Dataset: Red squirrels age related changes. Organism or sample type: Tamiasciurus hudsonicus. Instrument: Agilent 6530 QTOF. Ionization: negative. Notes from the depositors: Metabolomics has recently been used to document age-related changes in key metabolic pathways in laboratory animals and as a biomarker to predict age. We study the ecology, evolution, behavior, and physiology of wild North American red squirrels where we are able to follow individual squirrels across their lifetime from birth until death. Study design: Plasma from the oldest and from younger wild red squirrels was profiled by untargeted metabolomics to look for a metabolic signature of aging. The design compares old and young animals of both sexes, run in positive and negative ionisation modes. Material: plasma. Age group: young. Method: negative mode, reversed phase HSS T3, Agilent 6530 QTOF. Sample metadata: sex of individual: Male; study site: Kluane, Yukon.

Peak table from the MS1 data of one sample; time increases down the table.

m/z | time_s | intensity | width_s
395.207 | 1187 | 5.3e3 | 6
347.207 | 1187 | 1.5e3 | 4
513.300 | 1187 | 1.5e3 | 5
175.022 | 1188 | 2.3e3 | 18
479.190 | 1188 | 2.9e3 | 5
469.165 | 1188 | 1.3e3 | 4
233.155 | 1191 | 6.0e3 | 5
307.152 | 1191 | 2.6e3 | 5
297.126 | 1192 | 1.3e3 | 5
578.311 | 1192 | 1.6e3 | 5
604.328 | 1193 | 8.3e3 | 5
219.847 | 1193 | 1.3e3 | 18
626.310 | 1194 | 1.5e3 | 5
180.973 | 1196 | 2.9e3 | 153
313.238 | 1196 | 2.9e3 | 12
287.612 | 1197 | 1.6e3 | 89
327.218 | 1197 | 1.5e3 | 11
359.208 | 1197 | 2.0e3 | 5
621.363 | 1198 | 3.4e3 | 5
267.196 | 1198 | 3.3e3 | 5
251.130 | 1198 | 1.5e3 | 8
183.139 | 1198 | 1.3e3 | 5
433.259 | 1198 | 2.6e3 | 5
277.179 | 1199 | 8.8e3 | 4
418.263 | 1199 | 2.3e3 | 4
242.945 | 1199 | 2.1e3 | 13
580.327 | 1199 | 3.8e3 | 4
345.168 | 1199 | 1.3e3 | 5
663.484 | 1200 | 1.4e3 | 4
415.196 | 1201 | 5.7e3 | 5
604.203 | 1201 | 4.5e3 | 6
405.167 | 1201 | 2.2e3 | 5
315.251 | 1201 | 1.7e3 | 6
827.553 | 1201 | 1.0e4 | 3
110.976 | 1201 | 1.8e3 | 123
651.484 | 1202 | 4.2e3 | 4
542.333 | 1202 | 2.6e3 | 6
611.292 | 1202 | 2.2e3 | 6
287.222 | 1202 | 1.5e3 | 5
614.234 | 1202 | 1.4e3 | 6
640.180 | 1202 | 2.4e3 | 6
624.260 | 1202 | 2.2e3 | 6
413.219 | 1203 | 1.5e3 | 9
328.226 | 1204 | 1.3e3 | 5
178.976 | 1205 | 1.6e3 | 35
136.892 | 1205 | 1.4e3 | 39
242.949 | 1206 | 1.4e3 | 12
269.839 | 1208 | 1.9e3 | 20
309.207 | 1208 | 6.3e3 | 4
201.889 | 1208 | 1.7e3 | 66
203.884 | 1208 | 1.3e3 | 4
430.317 | 1209 | 6.8e3 | 5
257.819 | 1209 | 2.0e3 | 52
233.861 | 1210 | 1.9e3 | 55
634.265 | 1210 | 1.7e3 | 12
280.622 | 1210 | 1.3e3 | 4
255.823 | 1211 | 2.0e3 | 44
556.250 | 1211 | 2.8e3 | 11
566.278 | 1212 | 9.0e3 | 12
437.219 | 1212 | 2.2e3 | 6
219.848 | 1212 | 1.6e3 | 32
628.249 | 1212 | 1.3e3 | 6
257.176 | 1212 | 9.0e3 | 5
289.122 | 1212 | 1.6e3 | 18
325.169 | 1212 | 1.6e3 | 4
501.293 | 1213 | 3.2e3 | 12
277.146 | 1214 | 4.2e3 | 4
279.867 | 1214 | 1.7e3 | 22
347.200 | 1214 | 1.8e3 | 6
379.211 | 1215 | 2.2e3 | 5
217.866 | 1216 | 1.3e3 | 37
471.260 | 1217 | 3.7e3 | 5
215.869 | 1218 | 2.1e3 | 55
243.196 | 1218 | 2.8e3 | 4
119.908 | 1218 | 2.2e3 | 101
134.892 | 1219 | 3.4e3 | 133
215.165 | 1220 | 4.4e3 | 5
242.948 | 1220 | 1.4e3 | 5
413.219 | 1221 | 4.0e3 | 8
679.369 | 1221 | 2.0e3 | 6
401.234 | 1221 | 1.4e3 | 6
283.192 | 1222 | 5.8e3 | 5
397.223 | 1223 | 4.5e3 | 5
447.260 | 1223 | 2.5e3 | 5
160.842 | 1224 | 2.4e3 | 41
678.370 | 1225 | 2.8e3 | 12
443.182 | 1225 | 1.7e3 | 5
405.114 | 1225 | 1.6e3 | 4
453.211 | 1225 | 3.3e3 | 6
221.155 | 1226 | 9.8e3 | 5
293.175 | 1226 | 1.8e3 | 6
257.131 | 1227 | 3.1e3 | 4
248.960 | 1227 | 1.7e3 | 32
239.165 | 1228 | 2.1e3 | 5
313.238 | 1229 | 5.6e3 | 11
145.928 | 1230 | 1.4e3 | 56
475.306 | 1230 | 6.5e3 | 5
511.283 | 1230 | 1.3e3 | 4
465.212 | 1232 | 5.8e3 | 4
347.186 | 1232 | 5.2e3 | 5
337.156 | 1232 | 2.2e3 | 4
404.062 | 1232 | 1.5e3 | 4
415.175 | 1232 | 1.3e3 | 4
433.201 | 1232 | 2.3e3 | 4
455.183 | 1232 | 2.2e3 | 6
533.201 | 1232 | 1.5e3 | 2
604.326 | 1235 | 3.2e3 | 5
475.273 | 1235 | 3.1e3 | 4
444.266 | 1235 | 1.3e3 | 4
453.286 | 1236 | 6.4e3 | 4
443.257 | 1236 | 4.2e3 | 4
445.258 | 1236 | 1.7e3 | 3
241.180 | 1236 | 1.5e3 | 5
317.212 | 1237 | 3.7e3 | 4
623.380 | 1237 | 2.5e3 | 5
431.338 | 1237 | 1.3e3 | 5
243.196 | 1238 | 1.7e3 | 4
425.128 | 1239 | 2.0e3 | 4
516.273 | 1239 | 1.8e3 | 5
117.928 | 1240 | 1.6e3 | 62
335.223 | 1240 | 8.2e3 | 5
146.934 | 1241 | 1.3e3 | 22
293.204 | 1242 | 2.2e3 | 4
315.197 | 1242 | 1.4e3 | 4
248.961 | 1243 | 1.8e3 | 27
289.122 | 1244 | 1.7e3 | 50
269.839 | 1244 | 1.4e3 | 26
543.166 | 1245 | 1.7e3 | 5
309.206 | 1245 | 2.1e3 | 8
269.211 | 1246 | 1.9e3 | 11
843.438 | 1247 | 1.7e3 | 12
229.180 | 1248 | 1.3e3 | 4
373.223 | 1249 | 6.1e3 | 5
315.197 | 1249 | 3.1e3 | 4
164.926 | 1249 | 2.2e3 | 151
609.364 | 1249 | 2.0e3 | 5
257.212 | 1250 | 4.1e3 | 4
480.310 | 1250 | 1.7e3 | 5
512.320 | 1250 | 1.7e3 | 5
163.897 | 1250 | 2.7e3 | 156
253.180 | 1251 | 2.2e3 | 5
389.218 | 1253 | 9.6e3 | 10
429.211 | 1253 | 4.0e3 | 5
383.239 | 1253 | 2.6e3 | 5
351.231 | 1253 | 2.5e3 | 5
365.233 | 1253 | 2.3e3 | 4
419.183 | 1253 | 1.7e3 | 5
397.204 | 1253 | 1.4e3 | 5
175.020 | 1253 | 1.4e3 | 14
301.159 | 1253 | 1.4e3 | 5
136.891 | 1254 | 1.5e3 | 17
285.207 | 1256 | 1.6e3 | 7
707.400 | 1257 | 4.5e3 | 4
283.191 | 1257 | 2.7e3 | 5
513.285 | 1258 | 1.7e3 | 5
481.275 | 1258 | 1.8e3 | 4
329.233 | 1259 | 5.2e3 | 4
606.340 | 1259 | 1.4e3 | 5
498.286 | 1260 | 1.8e3 | 5
357.264 | 1260 | 5.6e3 | 4
129.936 | 1260 | 1.8e3 | 65
299.139 | 1260 | 1.8e3 | 4
377.270 | 1260 | 1.5e3 | 23
309.169 | 1261 | 3.3e3 | 5
136.892 | 1261 | 1.5e3 | 11
313.180 | 1261 | 4.2e3 | 4
301.157 | 1261 | 2.2e3 | 15
279.867 | 1261 | 1.4e3 | 18
248.961 | 1263 | 1.6e3 | 10
144.923 | 1264 | 5.6e3 | 107
173.926 | 1264 | 2.0e3 | 67
243.195 | 1264 | 1.5e3 | 3
288.620 | 1265 | 4.6e3 | 185
131.945 | 1265 | 2.5e3 | 51
242.945 | 1265 | 2.1e3 | 58
429.214 | 1265 | 1.4e3 | 4
376.226 | 1266 | 7.5e3 | 5
101.935 | 1266 | 2.2e3 | 50
377.255 | 1266 | 2.2e3 | 5
293.211 | 1266 | 1.5e3 | 6
473.275 | 1266 | 6.3e3 | 4
335.224 | 1266 | 3.7e3 | 5
913.476 | 1266 | 3.1e3 | 4
379.249 | 1267 | 5.6e3 | 4
279.230 | 1268 | 1.5e3 | 4
399.238 | 1269 | 9.2e3 | 5
315.250 | 1269 | 1.3e3 | 3
297.208 | 1273 | 2.5e3 | 3
317.212 | 1273 | 5.7e3 | 4
250.145 | 1274 | 7.3e3 | 4
331.190 | 1274 | 2.4e3 | 4
667.406 | 1274 | 7.3e3 | 4
269.212 | 1274 | 5.5e3 | 11
595.383 | 1274 | 2.1e3 | 4
477.321 | 1275 | 2.7e3 | 4
467.293 | 1275 | 1.4e3 | 3
305.181 | 1275 | 1.7e3 | 4
379.250 | 1275 | 1.5e3 | 5
458.313 | 1276 | 6.4e3 | 6
593.369 | 1276 | 5.0e3 | 6
